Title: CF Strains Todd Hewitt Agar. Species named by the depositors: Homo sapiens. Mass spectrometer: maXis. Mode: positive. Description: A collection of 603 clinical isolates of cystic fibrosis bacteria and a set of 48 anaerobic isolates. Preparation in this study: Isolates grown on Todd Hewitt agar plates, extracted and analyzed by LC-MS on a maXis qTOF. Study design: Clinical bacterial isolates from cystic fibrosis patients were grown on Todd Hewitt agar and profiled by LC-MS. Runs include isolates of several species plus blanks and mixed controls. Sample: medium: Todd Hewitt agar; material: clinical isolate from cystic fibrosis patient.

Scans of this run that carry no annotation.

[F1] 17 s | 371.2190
118.0796	87
136.0423	9
140.0602	59
160.0281	14
162.0403	13
164.9214	16
167.1104	19
176.0557	36
194.1193	14
195.1010	100
196.1044	19
210.0371	9
237.1213	14
254.1462	99
255.1507	25
257.0834	35
258.0965	8
259.0882	11

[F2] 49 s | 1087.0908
120.0802	6
166.0858	16
167.0874	4
188.0721	16
205.0939	10
215.1374	6
227.0713	4
353.1418	4
486.8589	6
540.1685	6
555.2630	5
594.1567	6
618.6266	7
742.0394	7
751.9659	6
922.0092	100
923.0120	23
924.0123	6

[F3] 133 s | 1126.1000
143.0732	12
144.0880	11
146.0585	12
188.0704	45
190.0984	13
205.0967	100
206.1013	16
227.0738	34
228.0802	11
279.1349	20
548.2566	12
596.2717	11
597.2866	11
642.1998	12
739.7296	15
921.9935	16
923.0115	17
1081.3296	11

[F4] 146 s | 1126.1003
47.0251	11
118.0632	10
145.0465	9
146.0599	9
160.0954	9
188.0690	86
189.0722	19
205.0971	100
206.0993	15
228.0867	9
279.1309	21
296.1812	12
487.1931	10
549.2488	11
696.3006	10
882.1052	15
922.0015	24
923.0133	12

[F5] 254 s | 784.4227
183.1521	21
197.1283	52
213.0867	18
213.1246	19
215.1374	17
229.1534	45
230.1177	41
244.1295	29
245.1288	16
344.1816	100
360.1954	18
439.3038	18
441.2348	23
461.2492	25
552.3748	18
588.3022	47
589.3068	19
784.4125	17

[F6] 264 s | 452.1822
85.0854	14
120.0759	18
138.0510	18
143.0909	14
148.0594	19
201.0987	14
202.1460	14
229.0970	17
232.1058	14
242.0473	14
251.1341	20
319.1664	17
320.1509	16
325.1177	18
327.1281	23
339.0965	100
341.0922	16
452.1829	50

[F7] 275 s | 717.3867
200.1399	19
227.1045	15
229.1537	27
245.1136	100
246.1185	25
247.1204	16
310.1412	15
344.1809	77
409.2073	28
410.2072	20
455.2708	27
473.2855	17
508.2723	40
583.3223	45
584.3262	36
607.3452	39
608.3507	25
609.3457	15

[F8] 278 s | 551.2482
116.0719	31
129.1056	25
138.0503	28
210.8611	20
211.1423	20
250.1422	24
251.1349	51
295.1033	24
305.0855	25
327.2070	21
420.1503	52
421.1576	21
438.1649	65
439.1632	27
505.2357	28
533.2381	43
534.2422	20
551.2490	100

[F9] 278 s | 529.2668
120.0805	4
130.0642	9
183.1497	5
217.1344	4
227.1181	72
228.1194	15
229.1532	23
255.1121	100
256.1144	25
257.1180	3
283.1074	27
284.1097	4

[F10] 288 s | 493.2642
86.0987	11
110.0728	18
121.0233	11
146.0609	11
194.1164	100
211.0747	10
219.1035	13
223.1418	50
224.1468	25
229.1562	21
251.1371	29
269.1469	28
279.1349	28
303.1701	10
348.1918	14
373.2001	13
463.1959	11
481.7538	11

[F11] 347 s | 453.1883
107.0819	5
108.0881	5
120.0827	5
134.0675	7
140.0637	5
149.0796	5
171.0922	6
187.0493	5
264.1223	5
275.0910	7
295.0054	5
314.1468	5
319.1127	10
320.1194	5
325.0281	5
374.9844	5
377.2127	5
453.1855	100

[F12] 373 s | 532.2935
118.0877	9
119.0840	10
119.1044	5
120.1023	6
135.0816	8
231.0319	4
265.9539	5
273.0321	4
346.9946	5
360.1140	4
425.1343	5
437.1943	100
437.9315	5
437.9897	5
438.1955	55
439.1950	15
448.1619	5
493.2095	5

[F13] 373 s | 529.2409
118.0869	6
119.0862	4
203.1307	3
257.1708	4
303.1142	6
437.1914	100
438.1955	30
438.2758	4
439.2007	12

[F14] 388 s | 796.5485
170.0770	26
173.1264	20
221.8281	24
252.0923	23
327.2827	23
340.3025	21
374.0303	30
437.1921	22
438.2020	31
461.1852	21
481.2569	24
496.3225	24
604.0688	21
684.5375	22
706.6779	30
708.1478	21
745.0434	22
796.5426	100

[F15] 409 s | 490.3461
125.0275	26
134.9991	26
159.0644	25
191.1883	22
225.9807	31
248.1250	25
258.1378	21
281.1293	27
284.9621	22
312.9431	22
333.6721	27
339.0717	26
353.2683	59
363.0249	26
424.1106	25
487.2854	23
487.7375	25
490.3416	100

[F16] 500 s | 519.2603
117.0589	10
173.1161	7
206.1624	7
211.1472	8
213.7579	7
244.1361	9
251.0414	19
252.0473	7
274.1668	7
307.1096	14
309.1078	8
325.1144	8
337.2658	7
363.1786	11
364.1794	11
364.3442	8
370.1423	7
519.2618	100

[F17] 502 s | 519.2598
162.0490	9
277.2250	7
307.1088	28
308.1114	7
320.0192	7
343.1761	8
344.6766	8
363.1751	15
364.1724	11
373.2896	8
419.2266	7
481.2915	7
490.1854	7
509.8140	8
516.3708	7
517.3001	8
517.3588	14
519.2604	100

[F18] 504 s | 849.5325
121.0999	7
229.8548	5
242.9413	5
250.2241	5
256.9602	6
353.2699	12
375.2574	7
419.2847	5
445.0946	7
451.2177	6
483.0985	6
517.9839	6
519.2616	100
519.4236	6
520.2664	21
577.5083	6
669.4235	6
789.7035	7

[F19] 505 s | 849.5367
127.0539	9
162.9767	9
346.9948	10
353.2701	11
378.3411	9
401.0007	10
425.9793	10
455.3068	10
461.8369	9
519.2595	100
519.3836	9
520.2581	35
521.2645	10
523.2598	11
593.4261	10
739.3409	9
805.4069	10
847.5049	10

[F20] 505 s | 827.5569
252.1082	12
255.1890	13
331.6670	15
352.9861	12
353.2621	22
371.1641	11
405.2074	12
449.9904	12
496.1278	14
497.2769	100
498.0026	13
498.2791	67
517.2881	15
529.2657	12
545.2449	13
573.4899	14
808.2585	13
824.5200	14

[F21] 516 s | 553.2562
134.9990	8
162.0492	10
171.9905	10
176.0657	9
182.8965	8
290.9597	8
332.3116	9
335.2899	7
339.1447	8
340.3261	8
397.9214	8
402.9456	8
419.1867	8
441.1366	10
497.2442	9
529.7140	8
550.6422	11
553.2530	100

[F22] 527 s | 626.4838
120.0805	9
123.1143	9
133.0681	11
133.0887	11
156.9826	9
177.1249	8
182.0854	10
273.0222	8
283.2633	100
284.2654	24
311.2852	8
318.1975	8
341.3557	8
342.9074	9
401.2035	10
439.3739	12
449.7625	12
624.3661	8

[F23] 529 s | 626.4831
161.1471	9
169.1968	11
188.9519	11
197.0711	13
207.8441	10
242.2834	16
271.2287	13
281.2494	10
283.2627	100
283.3000	15
284.2622	22
285.2810	13
311.3030	9
328.8240	9
332.2574	10
439.3807	17
484.3979	10
624.3809	11

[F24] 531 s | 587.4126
152.0628	8
152.1535	9
166.1029	9
168.0325	12
179.0882	9
189.0748	10
240.1024	9
281.2992	8
284.2979	8
301.2213	9
325.6807	9
379.3121	11
497.2663	9
584.8951	15
585.0538	9
585.2124	9
585.9052	12
587.4117	100

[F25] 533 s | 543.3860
87.0402	7
109.1010	8
149.1596	7
244.1048	6
256.2612	9
259.2727	8
284.2661	7
284.2971	7
285.2706	10
287.1470	7
312.2926	6
403.3006	7
434.9081	6
472.0472	7
540.3563	7
540.5340	8
541.3570	6
543.3883	100

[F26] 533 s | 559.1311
80.9452	11
106.0844	13
111.1140	11
126.0609	13
172.0504	11
175.1568	12
176.0712	12
223.0616	12
284.0397	10
285.0088	11
303.2325	11
357.0789	11
358.0609	11
393.0113	11
438.1852	13
447.2785	11
545.9550	13
559.1312	100

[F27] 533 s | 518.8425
90.0593	25
166.0885	32
176.0630	34
188.1028	37
199.1302	26
217.1102	24
223.0762	32
283.2519	25
284.2676	32
359.0509	26
381.3395	29
429.8156	26
463.2517	28
472.2589	24
508.2936	25
516.3557	24
516.3922	40
518.8376	100

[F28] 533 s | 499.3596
134.9990	5
139.0361	6
140.0694	5
142.1284	5
193.1364	5
200.8648	7
234.1485	4
243.1181	7
275.1186	5
284.2709	7
293.3074	6
308.7301	5
379.3274	4
405.1151	5
465.3592	5
490.1943	5
496.8277	5
499.3600	100

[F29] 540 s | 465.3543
115.0352	8
149.1258	8
162.0569	8
168.9901	7
178.8995	6
184.8996	7
258.2401	8
299.2685	8
330.0328	7
353.2249	14
354.2325	8
354.8299	6
355.2345	7
368.3585	7
372.0495	6
373.4004	6
463.4449	9
465.3533	100

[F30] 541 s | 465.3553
97.1022	7
123.0417	6
130.9987	4
147.1153	5
153.0894	5
193.1560	5
215.0504	5
252.1620	5
321.2727	5
353.2276	15
354.2346	6
391.2994	5
411.2082	5
433.3389	5
457.9067	5
458.3280	5
463.2979	4
465.3558	100
